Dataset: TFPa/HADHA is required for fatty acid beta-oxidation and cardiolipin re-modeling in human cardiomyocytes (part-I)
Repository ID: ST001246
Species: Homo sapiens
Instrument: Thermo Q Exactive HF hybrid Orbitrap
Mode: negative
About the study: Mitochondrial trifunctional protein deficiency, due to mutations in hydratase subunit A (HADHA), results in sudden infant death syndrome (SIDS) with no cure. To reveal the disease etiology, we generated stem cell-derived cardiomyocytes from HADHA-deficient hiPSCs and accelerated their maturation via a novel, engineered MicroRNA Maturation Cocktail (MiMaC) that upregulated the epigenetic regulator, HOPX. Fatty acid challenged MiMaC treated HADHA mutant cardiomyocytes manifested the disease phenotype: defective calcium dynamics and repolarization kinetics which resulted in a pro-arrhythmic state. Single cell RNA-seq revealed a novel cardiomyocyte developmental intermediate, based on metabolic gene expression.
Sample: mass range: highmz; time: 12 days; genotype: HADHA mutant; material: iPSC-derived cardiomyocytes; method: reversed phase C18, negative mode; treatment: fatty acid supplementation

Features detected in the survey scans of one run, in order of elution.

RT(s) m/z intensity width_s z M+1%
392 1728.3694 3.7e4 1 - -
392 1447.1360 3.2e4 4 1 90
392 1322.1331 2.3e4 4 1 112
392 1441.1816 2.2e4 3 1 72
393 1844.4236 6.0e4 4 1 52
393 1834.3578 2.3e4 6 - -
393 1684.8712 4.8e4 3 1 113
393 1670.8549 2.8e4 3 - -
393 1752.3550 1.9e5 5 1 116
393 1766.3700 1.9e5 5 1 108
393 1516.2254 1.5e5 7 - -
393 1355.8771 1.1e5 4 1 76
393 1635.2836 1.0e5 3 - -
393 1566.2395 6.6e4 6 - -
393 1769.3593 5.9e4 6 - -
393 1843.4202 4.9e4 4 - -
393 1677.3652 4.7e4 3 2 171
393 1491.2025 4.2e4 5 1 86
393 1602.2172 3.6e4 5 - -
393 1729.3908 3.4e4 3 1 51
393 1706.3555 3.3e4 4 - -
393 1392.1745 3.3e4 4 1 91
393 1613.7860 3.1e4 5 - -
393 1817.4031 2.9e4 3 1 135
393 1460.2126 2.8e4 2 1 78
393 1553.2771 2.7e4 5 1 93
393 1718.8612 2.2e4 3 1 74
394 1665.8543 6.9e4 3 - -
394 1671.8588 7.2e4 3 1 92
394 1658.8521 4.3e4 3 - -
394 1570.2644 9.7e4 6 - -
394 1666.8509 4.4e4 3 1 34
394 1643.2752 3.7e4 3 - -
394 1706.8552 2.6e4 3 2 113
394 1989.1341 2.3e4 3 - -
394 1418.1917 2.2e4 3 - -
395 1664.8544 8.8e4 3 2 117
395 1565.2366 7.3e4 6 - -
395 1624.3548 3.2e4 3 1 90
395 1674.8451 2.2e4 4 - -
395 1689.3504 9.8e4 6 - -
395 1664.3287 8.9e4 6 - -
395 1666.3545 5.4e4 3 - -
395 1738.3411 5.0e4 5 - -
395 1401.1112 3.9e4 4 1 103
395 1657.8560 3.2e4 3 - -
395 1514.2552 3.0e4 4 - -
395 1571.2650 2.9e4 5 - -
395 1835.3624 2.3e4 6 - -
395 1659.8474 4.7e4 3 1 71
395 1702.3698 2.4e4 2 1 92
395 1740.3541 1.4e5 5 1 109
396 1742.3578 9.7e4 5 - -
396 1599.3385 2.8e4 3 1 34
396 1726.3406 1.6e5 5 1 110
396 1621.3305 5.1e4 2 - -
396 1712.3277 4.3e4 5 1 104
396 1639.3175 2.9e4 4 - -
396 1808.3431 2.6e4 4 - -
396 1598.3352 2.9e4 3 - -
397 1648.3180 1.1e5 4 1 45
397 1714.3394 7.6e4 4 1 88
397 1700.3283 7.4e4 3 1 107
397 1743.3383 6.4e4 5 1 90
397 1608.2947 4.7e4 3 - -
397 1675.3532 3.6e4 6 - -
397 1756.3390 3.5e4 6 1 66
397 1513.2508 3.2e4 5 - -
397 1809.3471 3.1e4 3 1 58
397 1500.9235 2.6e4 4 - -
397 1680.3494 2.3e4 5 1 109
397 1683.3370 2.2e4 5 - -
397 1622.2906 4.3e4 3 - -
397 1745.3283 3.9e4 4 1 81
397 1582.3031 2.5e4 3 - -
397 1603.2291 2.2e4 5 1 58
397 1638.2985 5.6e4 5 1 76
397 1717.3195 5.4e4 3 1 77
397 1729.3209 5.1e4 4 1 90
397 1665.2972 4.7e4 3 1 63
397 1571.2194 4.7e4 4 - -
397 1690.3306 4.6e4 7 - -
397 1410.1881 4.2e4 3 1 81
397 1624.2429 4.1e4 3 1 101
397 1650.2612 3.9e4 4 - -
397 1691.3108 3.3e4 4 1 69
397 1703.2885 3.3e4 3 1 85
397 1499.9204 3.1e4 4 - -
397 1626.2140 3.1e4 4 1 96
397 1575.2067 2.7e4 4 1 88
397 1546.2093 2.4e4 3 1 57
398 1436.2043 7.8e4 4 1 86
398 1556.2873 3.9e4 3 1 97
398 1651.2446 3.6e4 8 - -
398 1653.2386 3.2e4 7 - -
398 1732.2893 2.3e4 3 1 64
399 1572.2261 2.8e4 3 1 53
399 1213.7616 2.2e4 7 1 73
399 1652.2341 3.4e4 7 - -
399 1217.7960 3.0e4 12 - -
